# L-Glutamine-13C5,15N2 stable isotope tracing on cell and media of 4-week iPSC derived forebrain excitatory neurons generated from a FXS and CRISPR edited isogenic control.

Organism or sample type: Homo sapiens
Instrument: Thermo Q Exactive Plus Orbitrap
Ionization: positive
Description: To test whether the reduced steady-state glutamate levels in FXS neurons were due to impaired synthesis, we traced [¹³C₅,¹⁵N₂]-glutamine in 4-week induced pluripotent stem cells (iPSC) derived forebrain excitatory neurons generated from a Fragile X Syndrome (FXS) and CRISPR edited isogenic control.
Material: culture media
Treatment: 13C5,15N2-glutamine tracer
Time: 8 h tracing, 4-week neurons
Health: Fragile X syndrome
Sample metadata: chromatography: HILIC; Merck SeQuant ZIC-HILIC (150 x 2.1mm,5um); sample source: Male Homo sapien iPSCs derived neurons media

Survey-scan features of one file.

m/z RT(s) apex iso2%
158.118 712 8.7e4 -
215.158 712 5.2e4 -
195.138 712 4.4e4 -
192.102 712 4.1e4 -
180.138 712 4.1e4 -
358.234 712 3.7e4 -
155.093 712 3.4e4 -
96.081 713 8.1e5 -
97.076 713 7.2e5 -
128.954 713 3.6e5 -
152.057 713 6.2e4 -
168.123 713 6.0e4 -
149.096 713 5.2e4 -
112.040 713 5.0e4 -
228.171 713 4.6e4 -
141.077 713 4.2e4 -
162.103 713 3.7e4 -
175.144 715 1.1e5 -
168.113 715 7.0e4 -
220.118 715 4.8e4 -
226.180 715 3.9e4 -
240.143 715 3.8e4 -
156.991 716 5.2e4 -
186.149 716 4.6e4 -
223.955 717 1.8e5 -
180.904 717 1.2e5 -
152.107 717 5.8e4 -
239.932 717 5.5e4 -
195.088 717 3.8e4 -
168.102 719 5.6e4 -
313.176 719 5.5e4 -
111.075 719 5.0e4 -
254.175 719 4.2e4 -
200.237 719 4.2e4 -
110.097 719 4.0e4 -
150.078 719 3.8e4 -
138.068 720 5.7e5 -
186.113 720 6.3e4 -
113.060 720 5.1e4 -
184.170 720 3.9e4 -
